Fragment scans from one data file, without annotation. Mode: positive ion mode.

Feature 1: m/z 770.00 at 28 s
strong (>30%): 148.061 193.032 402.086
medium (5-30%): 109.024 117.068 121.069 139.038 150.112 151.038 190.070 191.078 206.108 216.099 221.075 229.102 270.139 274.091 274.104 280.968 296.092 310.111 360.093 389.944 417.158 574.484 613.437 630.215 664.625

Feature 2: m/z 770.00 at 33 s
strong (>30%): 130.050 147.076 148.052 156.106 177.020 177.055 186.027 209.152 242.041 291.090 309.102 350.178 471.152 526.624 597.200 713.210
medium (5-30%): 126.060 179.037 191.136 225.112 244.124 261.079 317.053 317.078 339.116 407.236 578.195 603.184

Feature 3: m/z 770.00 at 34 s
strong (>30%): 147.078 177.056
medium (5-30%): 130.047 130.055 137.128 142.092 147.044 191.077 191.109 215.105 231.102 263.087 306.079 317.070 339.107 339.121 350.139 350.299 352.245 411.359 424.194 465.141 471.151 479.110 491.247 574.271 582.167 730.208

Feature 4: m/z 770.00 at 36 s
strong (>30%): 116.070
medium (5-30%): 104.071 174.120 231.136 278.094 280.073 291.081 310.099 317.073 327.090 365.130 381.063 381.086 436.166 458.191 471.153 521.255 573.214 607.241 763.302
weak (<5%): 184.097 564.247 604.217 640.346 707.255

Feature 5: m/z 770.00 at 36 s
strong (>30%): 116.072
medium (5-30%): 70.063 104.074 109.102 117.078 127.058 212.112 231.126 258.111 325.103 430.195 457.139 458.192 469.127 488.202 489.206 583.276 593.275 633.538 689.590 714.809
weak (<5%): 204.086 222.075 381.085 385.254 420.139 459.180 488.169

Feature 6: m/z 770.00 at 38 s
strong (>30%): 116.072
medium (5-30%): 70.070 104.063 127.037 137.060 156.074 172.976 233.079 292.088 296.146 323.099 326.151 339.115 365.100 398.106 407.167 456.213 458.175 458.191 461.292 564.502 588.265 659.090 660.272 689.208 701.165
weak (<5%): 186.078

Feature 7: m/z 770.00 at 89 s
strong (>30%): 97.027 124.082 170.111 196.084 274.041 311.096 324.166 325.206 328.133 335.210 471.157 485.163 516.273 535.478 548.445 552.471 561.322 563.507 565.540 576.264 576.463 579.554 591.524 591.605 606.017 665.032 691.503 732.527

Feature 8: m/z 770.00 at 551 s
strong (>30%): 111.084 149.016 149.025 538.250 580.263 580.291 581.276
medium (5-30%): 199.157 219.180 227.132 273.252 315.158 351.301 385.354 411.360 412.365 441.335 519.374 534.424 539.264 540.255 550.250 565.264 580.237 581.306 625.247 628.236 653.492

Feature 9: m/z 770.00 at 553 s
strong (>30%): 149.025
medium (5-30%): 93.073 135.117 142.076 153.083 165.096 190.081 195.124 225.174 233.139 271.231 275.197 297.253 313.277 391.290 409.387 411.369 413.273 477.265 503.259 533.257 538.253 566.271 580.291 609.294 625.283 631.235 631.489

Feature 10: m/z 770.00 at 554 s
strong (>30%): 149.024
medium (5-30%): 109.100 131.086 151.081 165.091 171.120 280.043 409.280 429.230 436.176 470.350 503.251 521.263 537.256 538.232 538.265 539.273 551.512 565.258 566.263 580.297 599.501 625.278 626.279 683.459 705.486 706.505 720.552

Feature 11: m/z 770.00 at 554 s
strong (>30%): 149.025
medium (5-30%): 83.084 93.070 97.102 135.115 150.020 151.070 219.176 239.237 280.038 335.259 362.212 391.287 408.356 427.316 455.334 484.369 523.434 539.264 565.258 571.456 573.495 581.281 593.281 611.454 615.466 625.249 629.236

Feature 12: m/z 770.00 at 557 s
strong (>30%): 149.025
medium (5-30%): 133.100 149.131 150.028 165.091 167.036 217.125 277.186 279.167 285.155 335.256 391.281 398.348 421.236 451.222 465.231 505.258 564.295 565.255 566.282 593.267 625.270 629.222 706.538 723.574 763.540
weak (<5%): 521.262 575.498

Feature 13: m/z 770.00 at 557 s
strong (>30%): 149.026
medium (5-30%): 107.085 123.080 150.028 159.117 165.091 167.037 290.180 313.281 391.273 391.295 429.239 460.355 466.247 503.248 504.242 537.258 538.288 539.256 564.297 578.210 595.485 607.256 611.274 625.281 706.558 724.564 763.556

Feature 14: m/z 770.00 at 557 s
strong (>30%): 149.025
medium (5-30%): 121.029 167.036 391.293 411.372 493.276 538.262 539.266 564.282 565.246 566.249 575.510 625.263 654.611
weak (<5%): 93.070 107.082 121.108 133.101 139.084 158.108 161.138 275.205 335.264 413.254 465.236 503.240 607.255 628.236

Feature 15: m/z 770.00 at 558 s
strong (>30%): 149.025
medium (5-30%): 150.025 167.038 227.129 315.178 337.270 411.370 478.330 533.255 538.253 539.257 564.290 565.240 576.504 625.266 626.267 631.483 705.535 706.558
weak (<5%): 107.083 119.089 521.260 537.258 537.472 603.517 610.292 624.289 667.406

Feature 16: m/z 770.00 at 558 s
strong (>30%): 149.025
medium (5-30%): 119.088 149.136 165.092 173.136 200.114 413.244 442.381 454.248 503.244 504.251 521.251 537.231 538.268 539.258 540.278 551.280 551.507 564.297 565.240 566.273 567.269 580.296 607.260 609.277 610.903 626.266 629.208

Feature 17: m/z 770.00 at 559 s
strong (>30%): 149.025 538.262 625.275
medium (5-30%): 83.085 101.057 109.099 133.102 149.131 159.111 165.087 167.037 187.140 203.180 232.125 251.178 279.231 305.178 311.216 411.317 414.315 483.381 537.240 565.249 569.202 607.263 625.240 626.283 634.429

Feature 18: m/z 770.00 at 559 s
strong (>30%): 149.025 538.259
medium (5-30%): 95.047 150.027 175.152 190.096 235.104 249.164 394.226 466.247 494.270 503.249 521.260 522.267 527.400 537.260 539.258 565.237 565.274 565.409 602.518 609.272 625.273 626.277 627.276 628.232 688.567 746.424

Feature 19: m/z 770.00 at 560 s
strong (>30%): 149.026
medium (5-30%): 119.088 121.104 123.082 147.119 150.025 159.119 161.132 173.138 177.165 199.105 239.183 413.272 465.228 481.330 503.254 521.260 537.250 538.259 539.269 541.375 550.258 564.279 565.256 593.284 607.244 625.267 625.292

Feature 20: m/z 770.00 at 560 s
strong (>30%): 122.032 149.016 149.026 149.097 159.125 189.097 191.109 225.156 421.243 503.240 521.251 537.248 538.257 539.270 593.281 607.248 625.261 626.253
medium (5-30%): 166.131 188.154 244.115 258.132 316.273 451.211 609.446 639.371 674.273 687.387

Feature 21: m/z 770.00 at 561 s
strong (>30%): 149.025 538.263 565.248
medium (5-30%): 97.102 150.026 167.035 199.101 227.133 261.222 316.290 337.279 391.283 411.359 413.274 441.332 521.233 521.254 537.255 539.253 566.229 566.260 567.254 575.523 593.275 607.264 625.266 626.271 629.222

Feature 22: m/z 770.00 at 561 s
strong (>30%): 121.102 149.026 159.118 538.263
medium (5-30%): 107.088 139.078 144.084 167.033 167.069 168.069 215.129 220.079 248.064 409.347 465.241 483.368 503.235 504.234 539.285 565.255 566.274 578.227 582.284 584.422 593.280 625.256 625.280 627.284

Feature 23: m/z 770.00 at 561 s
strong (>30%): 149.023 149.030 503.246 538.265 566.250
medium (5-30%): 131.084 135.112 145.106 159.122 173.135 187.147 215.146 227.181 248.063 441.348 466.230 493.388 503.198 521.264 533.256 537.265 547.248 565.242 581.280 614.227 625.272 626.271 720.217

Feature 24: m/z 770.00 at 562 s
strong (>30%): 149.027 538.259 580.292 581.286 625.276
medium (5-30%): 171.115 177.129 187.147 277.181 316.285 367.184 394.357 397.267 397.388 411.363 503.253 533.263 537.221 539.255 541.394 564.295 565.254 566.251 593.281 613.482 625.243 626.281 628.231

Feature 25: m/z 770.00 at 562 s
strong (>30%): 149.023 503.249 537.249 538.264 566.248 625.271
medium (5-30%): 105.073 107.085 133.103 145.107 147.118 150.030 157.102 159.116 269.230 467.378 502.224 533.249 535.473 539.265 564.290 565.253 575.511 581.275 607.255 625.228 626.287 657.454

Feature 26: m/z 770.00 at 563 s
strong (>30%): 93.071 95.085 131.090 149.026 503.234 537.251 538.262 539.261 564.292 565.248 581.281 625.270 626.266 629.237
medium (5-30%): 149.072 158.109 174.089 187.143 202.165 227.128 241.156 288.171 383.318 503.252 510.230 533.263 608.269 758.539

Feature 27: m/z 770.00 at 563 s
strong (>30%): 149.026 159.117 466.242 503.244 537.257 538.261 565.237 625.261 626.263 629.245
medium (5-30%): 101.064 109.104 119.088 121.103 145.101 161.138 227.181 465.238 509.238 521.254 548.241 551.482 564.274 566.253 581.286 625.486 628.210 629.226

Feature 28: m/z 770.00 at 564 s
strong (>30%): 149.025 189.166 538.266 625.277
medium (5-30%): 81.074 95.084 97.067 107.089 109.102 131.085 159.124 182.105 227.098 227.125 231.212 271.249 297.259 298.262 391.281 493.258 539.252 551.518 564.297 565.262 626.275 627.277 627.434 689.480

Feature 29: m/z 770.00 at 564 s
strong (>30%): 503.242 521.256 537.247 538.260 539.268 565.249 566.255 607.259 625.268 626.264
medium (5-30%): 77.038 109.103 119.086 145.098 149.027 179.146 227.129 240.092 258.143 271.254 313.271 475.265 492.244 519.431 575.499 581.272 593.275 631.234

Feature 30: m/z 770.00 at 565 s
strong (>30%): 119.088 133.105 149.025 171.118 503.250 504.261 537.251 538.258 539.264 565.250 625.270
medium (5-30%): 135.114 143.087 147.119 149.099 161.135 165.089 173.135 313.282 494.272 521.266 548.243 566.256 601.523 607.248 607.276 608.268 626.262

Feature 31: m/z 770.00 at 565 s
strong (>30%): 95.086 149.024 411.370 465.233 503.236 521.257 537.250 538.258 564.286 565.251 625.275
medium (5-30%): 121.103 137.135 145.101 183.118 193.155 213.161 227.128 353.280 451.205 522.253 523.247 533.261 539.267 565.293 595.497 607.255 627.283

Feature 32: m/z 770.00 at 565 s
strong (>30%): 149.024 173.136 175.149 503.252 504.243 537.247 537.267 538.256 539.255 564.282 565.225 565.256 566.239 575.517 608.265 625.270 626.272 629.235 653.482
medium (5-30%): 149.129 187.143 411.344 493.226 499.218 521.239 550.272 581.278 607.247

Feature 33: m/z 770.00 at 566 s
strong (>30%): 149.025 503.248 538.260 539.257 565.242 625.268 625.293 626.273
medium (5-30%): 119.087 135.113 137.133 145.108 149.016 157.106 159.118 161.134 175.113 185.102 189.164 215.178 239.145 504.245 537.234 537.268 564.293 566.260 593.279 625.237

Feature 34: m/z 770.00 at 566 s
strong (>30%): 149.027 263.242 503.248 521.265 524.241 537.246 538.262 539.259 548.239 565.254 581.277 607.254 607.279 625.250 625.276 626.271
medium (5-30%): 93.073 145.103 173.133 313.269 333.187 441.334 537.269 566.242 566.266 579.549 593.277 695.436

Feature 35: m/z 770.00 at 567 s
strong (>30%): 149.024 503.253 538.265 625.269 626.276
medium (5-30%): 119.086 123.118 159.117 189.088 189.170 291.196 411.373 489.230 510.251 533.255 536.475 537.236 537.255 539.258 539.279 540.279 564.290 565.237 593.281 607.392 608.271 624.261 625.470

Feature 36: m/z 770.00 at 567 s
strong (>30%): 503.242 537.251 538.258 565.250 581.289 625.272 626.279
medium (5-30%): 105.072 107.086 135.118 149.024 159.119 171.115 313.277 411.363 441.377 465.233 493.264 504.247 521.239 539.272 540.268 547.229 564.295 575.501 594.284 606.258 607.261

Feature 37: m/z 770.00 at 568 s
strong (>30%): 537.260 538.262 565.246 625.256 625.280 626.275
medium (5-30%): 109.100 133.098 147.121 149.021 175.113 187.112 277.221 289.174 313.275 441.371 451.214 503.233 503.258 521.250 537.239 539.261 540.262 547.235 566.236 581.275 607.248 631.482

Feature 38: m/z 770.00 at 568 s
strong (>30%): 503.252 521.258 537.252 538.262 539.264 565.247 566.255 625.269 626.274
medium (5-30%): 133.101 149.026 163.150 173.136 213.123 215.181 421.244 465.231 466.246 467.242 493.264 504.248 540.276 547.230 581.282 607.265 608.259 625.223 627.290

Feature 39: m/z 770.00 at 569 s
strong (>30%): 149.023 537.266 538.264 625.270
medium (5-30%): 95.085 145.102 149.098 261.224 265.243 313.274 441.366 466.246 477.236 489.229 503.247 504.239 521.268 537.238 539.280 565.232 565.260 566.254 567.263 575.511 580.263 606.247 608.269 626.265

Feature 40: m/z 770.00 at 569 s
strong (>30%): 503.245 521.256 537.256 538.259 539.270 565.249 566.262 625.277 626.270
medium (5-30%): 105.072 145.104 149.030 159.115 163.147 169.101 173.133 189.165 201.162 277.222 448.232 465.222 466.234 504.252 522.266 540.265 547.225 581.280 593.280

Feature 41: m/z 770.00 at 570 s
strong (>30%): 503.250 521.263 537.257 538.254 565.243 625.265 626.276
medium (5-30%): 109.099 117.072 147.116 149.025 173.139 177.161 257.189 313.276 431.345 466.240 492.253 504.235 504.259 540.266 565.219 566.260 580.293 581.274 593.288 607.257 627.281

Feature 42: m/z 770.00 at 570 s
strong (>30%): 149.023 503.248 537.252 538.261 539.239 565.247 625.270
medium (5-30%): 93.073 145.066 159.118 175.149 179.108 183.123 465.228 492.270 493.268 521.260 522.270 523.232 538.215 539.271 564.302 566.261 580.273 581.281 582.282 607.263 626.241

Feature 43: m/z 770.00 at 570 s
strong (>30%): 537.250 538.261 539.263 565.251 625.269 626.274
medium (5-30%): 105.072 109.106 133.103 135.114 147.122 149.026 157.103 316.286 493.261 503.237 504.246 520.254 521.258 564.296 575.501 581.272 595.458 601.388 606.241 607.255 608.256 629.435

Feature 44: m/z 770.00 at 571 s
strong (>30%): 503.251 521.258 537.242 538.258 565.241 625.241 625.267
medium (5-30%): 111.044 121.100 159.121 493.266 504.251 520.263 522.260 523.234 539.254 539.270 566.246 567.253 593.292 601.472 607.257 626.244 626.265 627.295 628.498 661.504 729.571

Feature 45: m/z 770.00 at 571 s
strong (>30%): 503.250 521.249 537.248 538.258 565.254 625.272
medium (5-30%): 93.071 107.089 119.089 121.064 149.030 203.143 227.135 398.397 465.233 493.257 504.254 523.267 537.269 539.276 547.236 564.276 565.222 566.263 607.268 608.274 626.279 627.274

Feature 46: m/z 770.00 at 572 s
strong (>30%): 503.242 537.251 538.257 539.265 565.255 625.269
medium (5-30%): 109.101 131.084 135.120 149.026 391.288 421.255 441.329 451.217 504.243 505.250 521.258 522.250 540.271 547.234 566.256 581.276 581.298 607.258 608.258 624.266 626.276 629.223

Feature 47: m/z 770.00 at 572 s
strong (>30%): 503.250 537.248 538.262 539.257 565.250 625.268
medium (5-30%): 93.072 107.082 133.101 135.113 145.103 149.024 185.095 451.217 466.235 476.263 477.265 493.262 504.245 521.256 547.232 548.252 566.255 575.507 581.292 607.254 608.260 626.272

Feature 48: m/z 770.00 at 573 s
strong (>30%): 149.025 503.248 537.251 538.257 539.256 565.252 625.273
medium (5-30%): 105.072 133.104 145.102 159.119 163.114 173.135 397.384 451.216 466.238 503.223 504.233 521.263 538.278 566.256 575.520 606.262 607.237 607.265 608.262 626.253 626.280

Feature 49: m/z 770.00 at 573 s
strong (>30%): 503.249 504.250 537.260 538.261 565.250 625.265
medium (5-30%): 133.104 135.118 142.077 147.119 149.030 199.150 290.167 451.196 493.255 494.273 521.259 538.230 539.267 540.276 565.221 581.288 582.257 607.265 608.266 625.232 626.240 626.276

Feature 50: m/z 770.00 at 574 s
strong (>30%): 503.242 537.252 538.259 565.248 625.271
medium (5-30%): 95.089 131.085 135.118 149.024 149.132 155.087 173.131 185.134 277.220 279.212 421.249 439.281 465.234 494.258 504.244 521.264 539.261 593.282 607.261 626.252 626.280 627.282 696.641

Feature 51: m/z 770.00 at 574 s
strong (>30%): 159.119 503.251 537.255 538.263 607.256 625.264 625.284 626.272
medium (5-30%): 79.055 109.100 123.116 147.121 149.026 187.149 233.195 313.275 452.226 465.239 491.342 504.249 521.262 539.263 548.249 565.252 566.259 581.272 582.292 608.269

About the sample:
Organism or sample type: Sceletium
Method: UPLC BEH C18, Synapt G2 qToF, ESI positive, MSE
Material: leaf
Extract: methanol
Title: Sceletium Molecular Networking - All Data
Tags: sceletium, alkaloid
